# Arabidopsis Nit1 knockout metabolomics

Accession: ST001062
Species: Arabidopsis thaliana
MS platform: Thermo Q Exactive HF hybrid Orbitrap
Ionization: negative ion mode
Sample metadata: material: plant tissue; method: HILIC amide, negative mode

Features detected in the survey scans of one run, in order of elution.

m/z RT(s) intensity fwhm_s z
231.0232 525 3.1e5 6 -
117.0181 526 6.6e5 3 -
178.0431 527 6.2e5 3 -
403.1096 527 3.5e5 6 -
433.1201 527 3.2e5 3 -
254.0154 528 4.0e5 5 -
219.0982 528 5.4e5 4 -
332.0836 529 4.0e6 3 1
104.0341 529 2.6e6 1 1
267.0723 529 2.3e6 3 1
435.1359 529 8.8e5 3 1
113.0345 529 5.2e5 4 -
278.0882 529 4.1e5 6 1
269.0880 529 2.0e6 3 1
129.0182 529 1.9e6 5 1
101.0232 529 1.4e6 29 -
89.0231 529 1.1e6 4 -
118.0498 529 7.2e5 5 -
133.0495 529 6.2e5 5 -
119.0338 529 5.1e5 4 -
113.0232 529 3.6e5 3 -
341.1091 529 8.0e5 4 1
112.9844 529 7.2e5 9 -
209.0662 530 4.5e6 5 1
124.9829 530 2.8e6 6 -
163.0604 530 2.1e6 5 1
105.0181 530 1.2e6 5 -
168.9804 530 8.4e5 4 -
195.1007 530 4.9e5 5 -
164.0556 530 3.5e5 4 -
171.0056 530 3.1e6 4 1
255.1059 530 1.8e6 6 1
224.0772 530 7.3e5 3 -
195.0610 530 5.2e5 6 -
195.0586 530 5.0e5 6 -
195.0396 530 5.0e5 5 -
195.0978 530 3.8e5 4 -
160.0606 530 2.8e5 3 -
194.9988 531 4.4e5 5 -
288.1202 531 3.8e5 2 -
224.0675 531 3.7e5 3 -
100.0392 531 3.5e5 3 -
507.1569 531 1.2e6 3 1
228.0359 531 8.7e5 6 -
358.1582 531 6.4e5 6 1
201.1352 531 6.1e5 3 -
537.1680 531 5.1e5 4 1
195.0405 531 4.3e5 6 -
331.0884 531 3.3e5 7 -
388.1688 531 2.9e5 6 -
258.0467 531 2.8e5 6 -
115.0025 533 7.9e5 2 -
195.0029 533 3.0e5 7 -
346.0559 533 2.9e6 4 1
146.9649 533 1.0e6 6 -
250.0180 533 7.2e5 5 -
280.0287 533 7.0e5 3 1
217.9913 533 3.0e5 7 -
254.0154 534 4.8e5 4 -
317.0548 534 3.0e6 3 1
406.1206 535 9.4e5 3 1
299.0998 535 5.5e5 3 1
343.1246 535 3.6e5 4 1
134.0165 536 1.2e6 5 -
217.0826 536 2.4e6 3 1
243.0179 536 1.4e6 3 -
469.0894 536 1.1e6 2 1
111.0075 536 3.0e5 5 -
330.0680 536 4.6e5 3 1
78.9577 536 4.6e5 1 -
433.1200 536 3.8e5 6 1
78.9577 537 9.4e5 4 -
249.0551 538 3.8e5 2 -
166.9742 538 2.8e6 5 1
78.9578 538 1.0e6 3 -
353.0364 538 6.0e5 11 -
323.0287 539 2.0e6 3 1
229.0116 539 4.6e5 6 -
374.9972 539 3.0e5 4 -
224.0674 541 1.8e6 3 1
231.9315 541 1.1e6 15 -
113.0345 541 1.0e6 3 -
507.1455 541 8.0e5 3 1
410.0610 541 5.0e5 3 -
264.0603 541 5.0e5 3 1
438.1367 541 4.5e5 3 1
566.1148 541 4.3e5 3 1
60.5192 541 3.8e5 3 -
187.9412 541 3.5e5 15 -
243.0751 541 3.3e5 3 -
164.0709 542 3.8e5 4 -
101.0232 542 9.5e5 14 -
276.0725 542 6.4e5 3 1
361.0990 543 3.5e5 4 -
391.1097 543 9.4e5 3 1
225.0037 543 3.8e5 10 -
369.0846 543 3.8e5 3 -
217.0075 544 3.5e5 5 -
203.0668 544 7.7e5 5 -
117.0181 544 3.9e5 5 -
